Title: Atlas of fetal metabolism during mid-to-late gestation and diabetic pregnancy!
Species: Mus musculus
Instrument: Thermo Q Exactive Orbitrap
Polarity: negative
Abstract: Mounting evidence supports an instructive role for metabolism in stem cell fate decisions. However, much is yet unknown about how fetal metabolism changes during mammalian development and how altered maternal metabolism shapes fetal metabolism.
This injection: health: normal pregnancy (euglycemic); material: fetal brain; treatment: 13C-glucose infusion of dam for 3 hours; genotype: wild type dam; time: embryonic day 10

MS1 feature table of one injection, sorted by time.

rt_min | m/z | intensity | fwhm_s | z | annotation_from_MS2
1.53 | 842.551 | 1.1e6 | 31 | 1 |
1.53 | 255.274 | 1.1e6 | 11 | 1 |
1.53 | 280.312 | 1.0e6 | 34 | - |
1.53 | 275.167 | 9.6e5 | 22 | 1 |
1.53 | 279.232 | 8.8e5 | 20 | - |
1.53 | 844.565 | 8.5e5 | 37 | 1 |
1.53 | 327.231 | 7.9e5 | 22 | 1 |
1.53 | 313.077 | 7.8e5 | 22 | - |
1.53 | 790.519 | 6.8e5 | 34 | 1 |
1.53 | 816.535 | 6.1e5 | 34 | 1 |
1.53 | 483.273 | 5.9e5 | 22 | 1 |
1.53 | 303.231 | 5.2e5 | 22 | - |
1.53 | 870.581 | 4.6e5 | 31 | 1 |
1.53 | 293.177 | 4.5e5 | 19 | - |
1.53 | 227.236 | 4.5e5 | 20 | - |
1.53 | 279.162 | 4.3e5 | 22 | - |
1.53 | 255.286 | 3.8e5 | 22 | - |
1.53 | 70.816 | 3.1e5 | 25 | - |
1.57 | 255.231 | 2.1e8 | 20 | 1 |
1.57 | 227.200 | 9.0e7 | 20 | 1 |
1.57 | 447.132 | 5.6e6 | 20 | 1 |
1.57 | 357.299 | 4.0e6 | 28 | 1 | C21H41O4-
1.57 | 297.242 | 3.0e6 | 20 | 1 |
1.57 | 449.148 | 2.2e6 | 20 | 1 |
1.57 | 269.211 | 2.1e6 | 20 | 1 |
1.57 | 241.216 | 1.9e6 | 20 | 1 |
1.57 | 324.252 | 1.6e6 | 28 | 1 |
1.57 | 299.257 | 1.6e6 | 20 | 1 |
1.57 | 280.210 | 1.5e6 | 14 | 1 |
1.57 | 239.058 | 1.4e6 | 25 | - |
1.57 | 384.310 | 1.3e6 | 28 | 1 |
1.57 | 280.276 | 1.3e6 | 25 | - |
1.57 | 401.288 | 1.1e6 | 25 | 1 |
1.57 | 308.294 | 1.0e6 | 31 | 1 |
1.57 | 253.216 | 1.0e6 | 20 | 1 |
1.57 | 400.304 | 8.6e5 | 31 | 1 |
1.57 | 283.209 | 8.5e5 | 20 | 1 |
1.57 | 336.325 | 8.1e5 | 31 | 1 |
1.57 | 213.184 | 6.7e5 | 17 | - |
1.57 | 356.279 | 6.1e5 | 28 | - |
1.57 | 311.221 | 6.1e5 | 20 | - |
1.57 | 326.268 | 5.7e5 | 28 | - |
1.57 | 283.135 | 5.7e5 | 17 | - |
1.57 | 298.237 | 5.4e5 | 22 | - |
1.57 | 283.190 | 5.1e5 | 14 | - |
1.57 | 239.200 | 3.7e5 | 20 | - |
1.57 | 371.278 | 3.6e5 | 20 | - |
1.57 | 536.502 | 3.5e5 | 20 | - |
1.57 | 613.538 | 3.3e5 | 17 | - |
1.62 | 280.263 | 2.6e8 | 25 | 1 |
1.62 | 278.247 | 3.2e7 | 25 | 1 |
1.62 | 282.279 | 6.8e6 | 31 | 1 |
1.62 | 289.164 | 4.3e6 | 17 | 1 |
1.62 | 199.169 | 3.6e6 | 17 | 1 |
1.62 | 205.158 | 3.3e6 | 23 | 1 |
1.62 | 342.263 | 2.9e6 | 25 | 1 |
1.62 | 292.227 | 1.9e6 | 23 | 1 |
1.62 | 329.268 | 1.7e6 | 25 | 1 |
1.62 | 385.176 | 1.5e6 | 25 | 1 |
1.62 | 294.242 | 1.1e6 | 20 | 1 |
1.62 | 271.226 | 9.8e5 | 20 | - |
1.62 | 185.153 | 8.5e5 | 17 | - |
1.62 | 355.166 | 7.0e5 | 25 | - |
1.62 | 269.138 | 6.8e5 | 17 | - |
1.62 | 766.519 | 6.6e5 | 34 | 1 |
1.62 | 70.066 | 6.1e5 | 25 | - |
1.62 | 340.247 | 4.5e5 | 25 | - |
1.62 | 276.232 | 4.3e5 | 25 | - |
1.62 | 197.153 | 3.7e5 | 14 | - |
1.62 | 327.178 | 3.5e5 | 22 | - |
1.62 | 313.236 | 3.4e5 | 22 | - |
1.62 | 372.273 | 3.3e5 | 25 | - |
1.66 | 254.248 | 1.2e7 | 25 | 1 |
1.66 | 296.258 | 2.6e6 | 23 | 1 |
1.66 | 171.137 | 1.9e6 | 14 | 1 |
1.66 | 265.107 | 1.1e6 | 23 | - |
1.66 | 385.163 | 1.1e6 | 23 | 1 |
1.66 | 310.237 | 9.1e5 | 25 | 1 |
1.66 | 253.143 | 8.8e5 | 17 | - |
1.66 | 211.132 | 7.9e5 | 17 | - |
1.66 | 226.216 | 7.3e5 | 26 | - |
1.66 | 401.158 | 6.9e5 | 23 | 1 |
1.66 | 280.284 | 6.4e5 | 25 | - |
1.66 | 280.197 | 5.4e5 | 11 | - |
1.66 | 339.227 | 4.2e5 | 25 | - |
1.66 | 280.233 | 4.0e5 | 34 | - |
1.66 | 280.238 | 3.7e5 | 25 | - |
1.66 | 280.298 | 3.2e5 | 31 | - |
1.66 | 255.174 | 3.2e5 | 14 | - |
1.66 | 373.258 | 3.1e5 | 28 | - |
1.66 | 341.242 | 3.1e5 | 20 | - |
1.71 | 157.122 | 5.8e6 | 14 | 1 |
1.71 | 417.153 | 4.0e6 | 20 | 1 |
1.71 | 155.106 | 1.1e6 | 17 | - |
1.71 | 314.268 | 1.0e6 | 20 | 1 |
1.71 | 312.253 | 9.3e5 | 23 | - |
1.71 | 280.215 | 7.2e5 | 29 | 1 |
1.71 | 280.293 | 6.7e5 | 14 | - |
1.71 | 371.028 | 6.1e5 | 20 | - |
1.71 | 280.228 | 4.4e5 | 20 | - |
1.71 | 255.190 | 4.3e5 | 37 | - |
1.71 | 198.185 | 3.6e5 | 20 | - |
1.71 | 393.276 | 3.1e5 | 31 | - |
1.76 | 143.106 | 4.8e6 | 17 | 1 |
1.76 | 165.039 | 2.2e6 | 17 | 1 |
1.76 | 233.075 | 7.9e5 | 14 | 2 |
1.76 | 223.180 | 6.5e5 | 17 | - |
1.76 | 584.354 | 6.2e5 | 26 | 1 |
1.76 | 580.322 | 4.7e5 | 23 | 1 |
1.76 | 500.275 | 3.6e5 | 23 | - |
1.76 | 280.202 | 3.1e5 | 20 | - |
1.81 | 163.075 | 2.9e6 | 14 | 1 |
1.81 | 148.951 | 2.7e6 | 17 | - |
1.81 | 556.322 | 1.6e6 | 23 | 1 |
1.81 | 431.133 | 7.3e5 | 20 | 1 |
1.81 | 202.053 | 6.8e5 | 14 | - |
1.81 | 328.248 | 5.5e5 | 17 | - |
1.81 | 452.275 | 3.3e5 | 17 | - |
1.81 | 465.142 | 3.3e5 | 17 | - |
1.86 | 239.175 | 8.0e5 | 14 | - |
1.86 | 232.067 | 7.0e5 | 11 | - |
1.86 | 280.386 | 6.3e5 | 23 | - |
1.86 | 170.117 | 4.9e5 | 20 | - |
1.86 | 415.138 | 4.6e5 | 17 | - |
1.86 | 299.269 | 3.9e5 | 14 | - |
1.86 | 253.070 | 3.3e5 | 17 | - |
1.86 | 159.101 | 3.2e5 | 20 | - |
1.86 | 341.279 | 3.1e5 | 31 | - |
1.90 | 129.090 | 4.1e6 | 12 | 1 |
1.90 | 313.118 | 1.1e6 | 14 | 1 |
1.90 | 136.039 | 5.6e5 | 14 | - |
1.95 | 129.054 | 3.3e7 | 9 | 1 |
1.95 | 190.143 | 5.3e6 | 12 | - |
1.95 | 273.127 | 1.7e6 | 9 | - |
1.95 | 164.976 | 1.0e6 | 12 | - |
1.95 | 188.037 | 7.9e5 | 12 | - |
1.95 | 163.015 | 6.2e5 | 12 | - |
1.95 | 171.101 | 5.2e5 | 17 | - |
1.95 | 300.180 | 4.4e5 | 9 | - |
1.95 | 218.048 | 3.4e5 | 9 | - |
1.95 | 178.049 | 3.2e5 | 9 | - |
2.00 | 135.043 | 2.4e7 | 9 | 1 |
2.00 | 115.075 | 1.2e7 | 12 | 1 |
2.00 | 199.143 | 8.2e6 | 9 | 1 |
2.00 | 112.984 | 7.7e6 | 12 | - |
2.00 | 202.107 | 5.0e6 | 9 | - |
2.00 | 236.091 | 3.4e6 | 9 | - |
2.00 | 254.115 | 8.4e5 | 12 | - |
2.00 | 275.067 | 6.6e5 | 9 | - |
2.00 | 172.096 | 6.6e5 | 9 | - |
2.00 | 181.133 | 5.1e5 | 9 | - |
2.00 | 157.085 | 4.7e5 | 15 | - |
2.00 | 159.064 | 4.1e5 | 9 | - |
2.10 | 101.059 | 1.3e6 | 52 | 1 |
2.10 | 172.990 | 1.3e6 | 18 | 1 |
2.10 | 188.091 | 6.4e5 | 43 | 1 |
2.10 | 103.038 | 6.1e5 | 30 | - |
2.15 | 115.038 | 2.0e6 | 31 | 1 |
2.15 | 190.053 | 7.5e5 | 43 | - |
2.20 | 148.999 | 2.0e6 | 22 | 1 |
2.20 | 91.020 | 5.3e5 | 22 | - |
2.20 | 179.010 | 3.3e5 | 22 | - |
2.25 | 169.096 | 7.3e5 | 62 | - |
2.36 | 121.028 | 6.3e7 | 34 | 1 |
2.36 | 134.045 | 8.8e5 | 37 | - |
2.41 | 121.013 | 5.2e5 | 22 | 1 |
2.41 | 121.043 | 4.1e5 | 40 | - |
2.41 | 121.031 | 3.9e5 | 25 | 1 |
2.46 | 117.054 | 1.4e6 | 44 | 1 |
2.51 | 121.062 | 3.1e5 | 22 | - |
2.72 | 87.043 | 6.9e5 | 56 | 1 |
2.72 | 125.034 | 6.4e5 | 37 | 1 |
3.03 | 103.038 | 4.5e6 | 16 | - |
3.08 | 446.175 | 3.5e5 | 34 | 1 |
3.08 | 204.065 | 3.0e5 | 38 | 1 |
3.19 | 87.007 | 1.1e6 | 9 | - |
3.35 | 218.102 | 1.3e7 | 57 | 1 |
3.35 | 111.018 | 5.0e6 | 28 | 1 |
3.35 | 437.211 | 1.4e6 | 38 | 1 |
3.35 | 90.017 | 4.4e5 | 35 | - |
3.35 | 240.084 | 3.4e5 | 50 | 1 |
3.50 | 130.049 | 1.1e6 | 22 | - |
3.61 | 189.002 | 1.3e6 | 35 | 1 |
3.61 | 117.018 | 9.1e5 | 35 | 1 |
3.61 | 161.007 | 3.5e5 | 32 | 1 |
3.66 | 130.049 | 1.2e6 | 25 | 1 |
3.66 | 356.027 | 4.5e5 | 28 | 1 |
3.66 | 379.013 | 4.2e5 | 22 | 1 |
3.71 | 166.016 | 5.3e6 | 41 | 1 |
3.71 | 134.045 | 7.8e5 | 41 | 1 |
3.71 | 385.126 | 4.6e5 | 28 | 1 |
3.77 | 103.038 | 1.0e7 | 42 | 1 |
3.77 | 89.023 | 3.9e6 | 10 | - |
3.82 | 90.026 | 1.7e6 | 10 | - |
3.87 | 92.033 | 1.0e7 | 10 | - |
3.87 | 190.070 | 4.3e5 | 48 | 1 |
3.87 | 89.000 | 3.4e5 | 13 | - |
3.87 | 142.049 | 3.3e5 | 47 | 1 |
3.93 | 181.049 | 2.2e6 | 38 | 1 |
3.93 | 160.060 | 1.2e6 | 45 | 1 |
3.98 | 164.070 | 1.1e7 | 25 | 1 |
3.98 | 89.032 | 1.6e6 | 15 | 1 |
3.98 | 178.016 | 6.5e5 | 35 | 1 |
3.98 | 196.027 | 6.4e5 | 38 | 1 |
3.98 | 201.056 | 4.3e5 | 29 | 1 |
4.03 | 89.045 | 8.7e5 | 9 | - |
4.03 | 89.028 | 8.6e5 | 16 | 1 |
4.03 | 92.043 | 5.8e5 | 16 | - |
4.03 | 410.085 | 4.8e5 | 25 | 1 |
4.08 | 92.033 | 6.3e7 | 16 | 1 |
4.08 | 187.040 | 7.1e6 | 32 | 1 |
4.08 | 89.032 | 2.4e6 | 19 | 1 |
4.08 | 89.020 | 1.8e6 | 26 | 1 |
4.08 | 89.020 | 1.8e6 | 26 | 1 |
4.08 | 89.012 | 1.8e6 | 16 | 1 |
4.08 | 89.044 | 1.3e6 | 10 | - |
4.08 | 89.017 | 7.9e5 | 22 | 1 |
4.08 | 89.018 | 5.5e5 | 22 | - |
4.13 | 90.026 | 3.2e7 | 32 | 1 |
4.13 | 190.050 | 3.1e6 | 32 | 1 |
4.13 | 186.044 | 1.6e6 | 32 | - |
4.13 | 89.016 | 7.2e5 | 19 | 1 |
4.13 | 189.054 | 6.9e5 | 29 | 1 |
4.13 | 89.019 | 6.8e5 | 32 | 1 |
4.13 | 89.035 | 5.9e5 | 19 | - |
4.13 | 89.028 | 5.7e5 | 23 | 1 |
4.19 | 89.023 | 2.6e8 | 29 | 1 |
4.19 | 92.009 | 4.7e5 | 29 | - |
4.19 | 92.042 | 4.3e5 | 16 | - |
4.24 | 166.053 | 3.2e6 | 188 | - |
4.24 | 89.045 | 2.0e6 | 13 | 1 |
4.24 | 89.011 | 9.1e5 | 13 | - |
4.24 | 92.056 | 4.8e5 | 26 | - |
4.30 | 89.032 | 2.0e6 | 20 | 1 |
4.30 | 89.000 | 9.6e5 | 25 | - |
4.30 | 92.044 | 3.8e5 | 20 | - |
4.30 | 243.061 | 3.3e5 | 35 | 1 |
4.35 | 360.069 | 5.6e5 | 38 | - |
4.35 | 92.023 | 3.6e5 | 16 | - |
4.35 | 92.043 | 3.4e5 | 19 | - |
4.40 | 89.032 | 1.5e6 | 22 | - |
4.40 | 89.026 | 1.2e6 | 32 | - |
4.40 | 116.034 | 7.4e5 | 56 | 1 |
4.40 | 135.029 | 4.9e5 | 35 | 1 |
4.40 | 396.069 | 4.4e5 | 16 | 1 |
4.46 | 152.000 | 5.4e6 | 19 | 1 |
4.46 | 193.070 | 1.2e6 | 32 | 1 |
4.46 | 89.044 | 9.1e5 | 25 | - |
4.46 | 89.020 | 7.3e5 | 13 | - |
4.46 | 207.076 | 3.8e5 | 29 | 1 |
4.46 | 221.011 | 3.1e5 | 35 | 1 |
4.51 | 306.056 | 8.7e5 | 16 | 1 |
4.51 | 119.033 | 3.2e5 | 56 | - |
4.56 | 217.081 | 1.8e6 | 28 | 1 |
4.56 | 220.091 | 3.8e5 | 28 | 1 |
4.61 | 130.086 | 1.9e7 | 38 | 1 |
4.61 | 90.026 | 8.9e6 | 13 | - |
4.61 | 146.964 | 7.3e5 | 13 | - |
4.61 | 280.077 | 4.1e5 | 16 | 1 |
4.67 | 103.013 | 6.1e5 | 28 | 1 |
4.72 | 128.034 | 3.4e6 | 37 | 1 |
4.77 | 155.008 | 1.9e6 | 22 | - |
4.77 | 156.011 | 4.8e5 | 28 | - |
4.82 | 146.044 | 1.4e7 | 13 | 1 |
4.82 | 187.071 | 7.8e5 | 28 | 1 |
4.82 | 202.107 | 3.6e5 | 37 | 1 |
4.87 | 178.070 | 1.4e6 | 31 | 1 |
4.87 | 144.028 | 8.0e5 | 28 | 1 |
4.87 | 126.018 | 3.7e5 | 28 | 1 |
5.03 | 203.066 | 4.5e5 | 25 | 1 |
5.03 | 189.039 | 3.4e5 | 22 | 1 |
5.08 | 203.081 | 3.9e6 | 28 | 1 |
5.08 | 124.990 | 1.5e6 | 22 | 1 |
5.13 | 259.128 | 3.2e5 | 31 | 1 |
5.19 | 199.036 | 1.5e7 | 31 | 1 |
5.24 | 399.080 | 6.5e5 | 19 | 1 |
5.29 | 391.063 | 9.5e5 | 25 | 1 |
5.39 | 383.045 | 1.4e6 | 19 | 1 |
5.39 | 85.028 | 3.7e5 | 44 | 1 |
5.45 | 191.018 | 2.1e7 | 38 | 1 |
5.45 | 129.018 | 9.1e6 | 41 | 1 |
5.45 | 163.059 | 2.4e6 | 31 | 1 |
5.45 | 242.077 | 1.1e6 | 28 | 1 |
5.50 | 173.055 | 3.4e5 | 35 | 1 |
5.55 | 116.070 | 1.3e7 | 25 | 1 |
5.55 | 152.994 | 1.3e6 | 28 | 1 |
5.60 | 243.061 | 1.5e6 | 31 | 1 | Pseudouridine, C9H12N2O6 [M-H]-
5.60 | 376.116 | 3.1e5 | 31 | 1 |
5.76 | 233.076 | 4.1e5 | 26 | 1 |
5.76 | 168.076 | 3.9e5 | 26 | 1 |
5.87 | 294.992 | 7.5e5 | 44 | 1 |
5.98 | 114.054 | 1.6e7 | 28 | 1 |
5.98 | 270.064 | 1.1e6 | 22 | 1 |
5.98 | 383.120 | 1.0e6 | 16 | 1 | Tyrosine, C9H11NO3 [2M+Na-2H]-
5.98 | 391.152 | 7.6e5 | 19 | 1 |
5.98 | 202.047 | 5.5e5 | 25 | 1 |
6.02 | 180.065 | 8.7e6 | 25 | 1 |
6.07 | 348.085 | 5.8e5 | 19 | 1 |
6.07 | 151.059 | 4.8e5 | 25 | 1 |
6.13 | 164.037 | 8.2e5 | 12 | - |
6.13 | 341.170 | 6.9e5 | 18 | 1 |
6.13 | 138.038 | 3.6e5 | 19 | - |
6.18 | 135.028 | 2.0e7 | 28 | 1 |
6.18 | 264.088 | 1.0e6 | 21 | 1 |
6.18 | 139.041 | 7.4e5 | 25 | - |
6.23 | 120.065 | 2.2e6 | 18 | 1 |
6.23 | 94.979 | 1.4e6 | 176 | - |
6.23 | 362.101 | 3.3e5 | 22 | 1 |
6.28 | 222.097 | 4.9e6 | 22 | 1 |
6.28 | 173.091 | 3.4e6 | 22 | 1 |
6.28 | 101.023 | 2.9e6 | 25 | 1 |
6.28 | 287.051 | 2.5e6 | 25 | 1 |
6.28 | 163.023 | 2.2e6 | 18 | 1 |
6.28 | 103.002 | 4.1e5 | 34 | - |
6.28 | 111.018 | 3.6e5 | 28 | 1 |
6.28 | 262.128 | 3.3e5 | 19 | 1 |
6.28 | 220.117 | 3.3e5 | 22 | 1 |
6.33 | 116.034 | 1.0e6 | 25 | 1 |
6.43 | 96.968 | 3.5e6 | 10 | - |
6.43 | 167.019 | 1.5e6 | 13 | - |
6.43 | 372.113 | 4.3e5 | 19 | 1 |
6.43 | 279.051 | 4.2e5 | 13 | - |
6.49 | 245.042 | 2.6e6 | 37 | - |
6.49 | 211.000 | 5.7e5 | 28 | 1 |
6.49 | 146.080 | 4.5e5 | 25 | 1 |
6.49 | 102.054 | 3.8e5 | 22 | - |
6.49 | 270.945 | 3.3e5 | 13 | - |
6.54 | 135.028 | 1.7e7 | 19 | - |
6.54 | 305.043 | 1.6e6 | 28 | 1 |
6.54 | 196.073 | 1.3e6 | 22 | 1 |
6.54 | 316.002 | 9.7e5 | 16 | 1 |
6.59 | 272.053 | 7.0e6 | 22 | 1 |
6.59 | 165.039 | 3.2e6 | 22 | 1 |
6.59 | 167.019 | 2.6e6 | 16 | 1 |
6.59 | 215.031 | 1.4e6 | 19 | 1 |
6.59 | 160.840 | 1.2e6 | 31 | 1 |
6.59 | 179.054 | 7.8e5 | 22 | 1 |
6.59 | 164.834 | 4.4e5 | 34 | 1 |
6.65 | 156.041 | 1.6e6 | 13 | - |
6.65 | 320.090 | 1.2e6 | 19 | 1 |
6.65 | 239.002 | 3.4e5 | 19 | - |
6.70 | 96.968 | 2.1e7 | 28 | 1 |
6.70 | 129.018 | 4.9e6 | 25 | 1 |
6.70 | 208.933 | 1.8e6 | 19 | - |
6.70 | 246.056 | 1.7e6 | 25 | 1 |
6.70 | 347.101 | 1.3e6 | 12 | 1 |
6.70 | 92.926 | 9.5e5 | 16 | - |
6.70 | 94.923 | 7.2e5 | 16 | - |
6.70 | 210.930 | 7.1e5 | 19 | - |
6.70 | 330.917 | 5.1e5 | 12 | 1 |
6.70 | 312.907 | 3.8e5 | 12 | - |
6.70 | 130.049 | 3.1e5 | 16 | - |
6.70 | 130.887 | 3.1e5 | 9 | - |
6.75 | 118.049 | 2.7e7 | 15 | 1 |
6.75 | 217.047 | 7.1e6 | 19 | 1 |
6.75 | 157.035 | 4.8e6 | 18 | 1 |
6.75 | 191.018 | 4.7e6 | 28 | - |
6.75 | 308.097 | 1.7e6 | 15 | 1 |
6.75 | 242.032 | 1.2e6 | 15 | 1 |
6.75 | 147.028 | 1.1e6 | 25 | - |
6.75 | 223.067 | 9.0e5 | 12 | - |
6.75 | 80.915 | 6.7e5 | 28 | - |
6.75 | 326.063 | 6.3e5 | 15 | - |
6.75 | 154.026 | 6.1e5 | 12 | - |
6.75 | 78.917 | 5.7e5 | 28 | - |
6.75 | 131.044 | 5.2e5 | 16 | - |
6.75 | 133.050 | 4.4e5 | 28 | - |
6.75 | 321.047 | 4.2e5 | 15 | 1 |
6.75 | 418.110 | 4.2e5 | 16 | 1 |
6.75 | 290.087 | 3.8e5 | 15 | - |
6.75 | 176.055 | 3.7e5 | 16 | - |
6.75 | 285.044 | 3.7e5 | 16 | - |
6.80 | 145.012 | 1.7e6 | 46 | 1 |
6.80 | 288.119 | 1.0e6 | 22 | 1 |
6.80 | 209.029 | 7.8e5 | 28 | 1 |
6.80 | 193.012 | 6.2e5 | 18 | - |
6.80 | 173.007 | 5.9e5 | 70 | 1 |
6.80 | 247.039 | 5.7e5 | 18 | 1 |
6.80 | 226.011 | 5.7e5 | 31 | 1 |
6.80 | 246.046 | 4.9e5 | 22 | - |
6.80 | 181.070 | 4.4e5 | 22 | 1 |
6.80 | 117.018 | 3.6e5 | 34 | - |
6.80 | 260.997 | 3.5e5 | 12 | - |
6.80 | 176.008 | 3.4e5 | 18 | - |
6.80 | 189.002 | 3.4e5 | 34 | - |
6.80 | 247.048 | 3.4e5 | 18 | - |
6.80 | 262.994 | 3.3e5 | 12 | - |
6.80 | 192.050 | 3.3e5 | 15 | - |
6.80 | 161.007 | 3.1e5 | 25 | - |
6.85 | 226.995 | 5.1e6 | 37 | 1 |
6.85 | 197.806 | 2.8e6 | 12 | - |
6.85 | 195.809 | 2.2e6 | 12 | - |
6.85 | 275.053 | 1.9e6 | 22 | 1 |
6.85 | 199.803 | 1.4e6 | 12 | - |
6.85 | 299.023 | 7.0e5 | 22 | - |
6.85 | 195.059 | 3.3e5 | 19 | - |
6.85 | 195.039 | 3.2e5 | 12 | - |
6.85 | 201.800 | 3.1e5 | 12 | - |
6.90 | 195.049 | 4.9e7 | 19 | 1 |
6.95 | 391.107 | 1.3e6 | 16 | 1 |
